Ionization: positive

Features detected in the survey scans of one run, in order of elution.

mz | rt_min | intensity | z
849.927 | 4.21 | 1.9e4 | 1
859.529 | 4.21 | 1.9e4 | 1
725.626 | 4.21 | 1.8e4 | 3
618.677 | 4.21 | 1.7e4 | -
867.338 | 4.21 | 1.6e4 | -
858.339 | 4.21 | 1.6e4 | -
625.817 | 4.21 | 1.5e4 | -
619.387 | 4.21 | 1.5e4 | -
255.942 | 4.21 | 1.4e4 | -
618.113 | 4.21 | 1.2e4 | -
859.727 | 4.21 | 1.1e4 | -
720.274 | 4.21 | 9.8e3 | -
625.391 | 4.22 | 3.0e4 | -
624.682 | 4.22 | 2.8e4 | -
625.244 | 4.22 | 2.7e4 | -
624.828 | 4.22 | 2.6e4 | -
631.680 | 4.22 | 2.6e4 | -
624.539 | 4.22 | 2.6e4 | -
618.249 | 4.22 | 2.4e4 | -
630.971 | 4.22 | 2.3e4 | 1
726.450 | 4.22 | 2.2e4 | 3
631.537 | 4.22 | 2.0e4 | -
725.790 | 4.22 | 2.0e4 | 2
625.113 | 4.22 | 1.9e4 | -
631.119 | 4.22 | 1.8e4 | -
624.969 | 4.22 | 1.8e4 | -
626.099 | 4.22 | 1.6e4 | -
616.662 | 4.22 | 1.6e4 | -
858.532 | 4.22 | 1.5e4 | -
733.789 | 4.22 | 1.5e4 | 2
733.953 | 4.22 | 1.5e4 | -
733.129 | 4.22 | 1.4e4 | -
632.243 | 4.22 | 1.3e4 | -
722.947 | 4.22 | 1.3e4 | -
867.137 | 4.22 | 1.2e4 | -
868.330 | 4.22 | 1.2e4 | -
875.942 | 4.22 | 1.2e4 | -
867.540 | 4.22 | 1.1e4 | -
622.662 | 4.22 | 1.0e4 | -
868.532 | 4.22 | 1.0e4 | -
631.823 | 4.23 | 2.3e4 | -
637.825 | 4.23 | 1.9e4 | -
625.956 | 4.23 | 1.8e4 | -
630.828 | 4.23 | 1.7e4 | -
740.463 | 4.23 | 1.6e4 | -
637.259 | 4.23 | 1.5e4 | -
637.121 | 4.23 | 1.4e4 | -
741.292 | 4.23 | 1.3e4 | -
732.960 | 4.23 | 1.2e4 | 3
741.124 | 4.23 | 1.2e4 | 3
740.297 | 4.23 | 1.1e4 | 2
884.949 | 4.23 | 1.1e4 | -
637.685 | 4.23 | 1.0e4 | -
638.672 | 4.23 | 1.0e4 | -
643.406 | 4.23 | 1.0e4 | -
650.548 | 4.23 | 1.0e4 | -
638.820 | 4.23 | 1.0e4 | -
867.936 | 4.23 | 1.0e4 | -
638.538 | 4.23 | 9.9e3 | -
643.835 | 4.23 | 9.4e3 | -
643.979 | 4.23 | 8.5e3 | -
734.615 | 4.23 | 8.5e3 | -
637.967 | 4.23 | 1.9e4 | -
644.400 | 4.23 | 1.2e4 | -
644.256 | 4.23 | 1.2e4 | -
638.111 | 4.23 | 1.2e4 | -
876.143 | 4.23 | 1.1e4 | -
643.551 | 4.23 | 1.1e4 | -
747.804 | 4.23 | 1.0e4 | -
650.402 | 4.23 | 9.4e3 | -
649.984 | 4.23 | 9.3e3 | -
644.828 | 4.23 | 9.2e3 | -
893.554 | 4.23 | 8.2e3 | -
650.834 | 4.23 | 7.7e3 | -
747.634 | 4.23 | 7.7e3 | -
755.796 | 4.23 | 7.6e3 | -
894.750 | 4.23 | 7.3e3 | -
644.684 | 4.23 | 6.4e3 | -
644.116 | 4.24 | 1.1e4 | -
113.963 | 4.24 | 1.1e4 | -
903.553 | 4.24 | 8.1e3 | -
762.473 | 4.24 | 7.4e3 | -
755.963 | 4.24 | 7.4e3 | -
577.480 | 4.24 | 5.3e3 | -
609.046 | 4.24 | 5.0e3 | -
649.838 | 4.24 | 9.5e3 | -
656.835 | 4.24 | 8.5e3 | -
662.983 | 4.24 | 5.9e3 | -
771.478 | 4.24 | 5.3e3 | -
582.491 | 4.24 | 5.1e3 | -
307.178 | 4.25 | 5.8e3 | -
663.128 | 4.25 | 5.0e3 | -
947.589 | 4.25 | 4.6e3 | -
608.384 | 4.25 | 4.4e3 | -
587.995 | 4.25 | 3.9e3 | -
668.852 | 4.25 | 3.4e3 | -
273.955 | 4.25 | 5.3e3 | -
630.571 | 4.25 | 3.2e3 | -
314.133 | 4.26 | 3.6e3 | -
644.905 | 4.26 | 3.2e3 | -
187.126 | 4.27 | 3.3e4 | 1
479.141 | 4.27 | 1.5e4 | 1
247.244 | 4.27 | 1.5e4 | -
724.420 | 4.28 | 7.9e3 | -
290.073 | 4.28 | 7.6e3 | -
292.073 | 4.28 | 3.4e3 | -
702.439 | 4.28 | 1.3e4 | 1
544.344 | 4.28 | 3.9e3 | -
732.452 | 4.28 | 3.7e3 | -
202.216 | 4.29 | 5.3e3 | -
262.110 | 4.31 | 5.6e3 | -
245.135 | 4.31 | 4.2e3 | -
540.349 | 4.34 | 5.0e3 | 1
199.183 | 4.35 | 6.2e3 | -
754.412 | 4.35 | 4.7e3 | -
262.236 | 4.35 | 5.2e3 | -
716.730 | 4.37 | 1.1e4 | -
432.309 | 4.38 | 6.5e3 | 1
282.907 | 4.38 | 3.2e3 | -
163.075 | 4.39 | 3.3e3 | -
246.151 | 4.40 | 9.8e3 | -
245.138 | 4.40 | 7.4e3 | -
732.488 | 4.41 | 8.7e3 | 1
572.377 | 4.41 | 4.6e3 | -
754.465 | 4.41 | 3.4e3 | -
742.450 | 4.45 | 1.2e4 | 1
257.979 | 4.45 | 4.5e3 | -
584.361 | 4.45 | 3.6e3 | -
255.945 | 4.47 | 1.5e4 | -
128.019 | 4.48 | 1.2e4 | -
165.045 | 4.48 | 3.5e3 | -
239.969 | 4.50 | 8.6e3 | -
160.987 | 4.50 | 7.5e3 | -
298.046 | 4.51 | 2.9e4 | -
198.940 | 4.51 | 1.0e4 | -
318.879 | 4.51 | 8.5e3 | -
151.035 | 4.51 | 6.6e3 | -
280.097 | 4.51 | 4.9e3 | -
100.112 | 4.51 | 4.7e3 | -
255.942 | 4.52 | 1.8e4 | -
141.958 | 4.52 | 5.0e3 | -
143.996 | 4.53 | 4.0e4 | -
257.975 | 4.55 | 4.7e3 | -
290.944 | 4.56 | 4.3e3 | -
185.022 | 4.56 | 4.3e3 | -
282.903 | 4.57 | 3.8e3 | -
219.896 | 4.58 | 3.9e3 | -
287.173 | 4.60 | 8.8e3 | 1
627.534 | 4.60 | 3.8e3 | 1
282.907 | 4.61 | 3.9e3 | -
367.135 | 4.62 | 7.8e3 | 1
250.177 | 4.64 | 8.4e3 | -
700.464 | 4.65 | 5.1e3 | 1
90.526 | 4.66 | 3.8e3 | -
282.903 | 4.66 | 3.4e3 | -
605.551 | 4.66 | 3.3e3 | -
279.092 | 4.67 | 9.3e3 | -
362.196 | 4.67 | 4.1e3 | -
301.075 | 4.67 | 3.3e3 | -
282.907 | 4.69 | 3.6e3 | -
271.184 | 4.70 | 8.6e3 | 1
282.903 | 4.70 | 3.6e3 | -
139.017 | 4.70 | 6.5e3 | -
255.945 | 4.71 | 1.5e4 | 1
232.927 | 4.71 | 8.2e3 | -
219.896 | 4.71 | 4.1e3 | -
225.195 | 4.71 | 1.7e4 | -
344.212 | 4.72 | 3.9e3 | 1
167.549 | 4.72 | 3.3e3 | -
308.125 | 4.73 | 5.3e3 | -
292.153 | 4.73 | 4.3e4 | 1
156.040 | 4.76 | 5.1e3 | -
90.506 | 4.77 | 3.6e3 | -
359.289 | 4.78 | 6.2e3 | -
260.166 | 4.78 | 3.9e3 | -
255.945 | 4.79 | 1.6e4 | 1
123.040 | 4.79 | 1.1e4 | -
208.943 | 4.82 | 4.3e3 | -
82.014 | 4.82 | 3.5e3 | -
256.954 | 4.82 | 3.3e3 | -
355.263 | 4.83 | 1.5e4 | 1
128.951 | 4.83 | 1.1e4 | -
373.271 | 4.83 | 5.3e3 | 1
97.991 | 4.86 | 3.7e4 | -
309.131 | 4.86 | 4.5e3 | -
282.907 | 4.86 | 4.1e3 | -
171.992 | 4.86 | 3.7e3 | -
255.157 | 4.87 | 3.8e3 | -
142.976 | 4.88 | 2.3e4 | -
130.966 | 4.89 | 2.0e4 | -
299.183 | 4.90 | 3.1e4 | 1
255.945 | 4.93 | 1.5e4 | -
230.246 | 4.94 | 2.5e4 | 1
90.507 | 4.94 | 4.1e3 | -
158.026 | 4.95 | 1.8e4 | -
344.219 | 4.97 | 4.5e3 | -
593.332 | 4.97 | 3.4e3 | 1
290.267 | 4.97 | 4.0e4 | 1
288.291 | 4.99 | 7.4e3 | 1
385.305 | 4.99 | 7.3e3 | 1
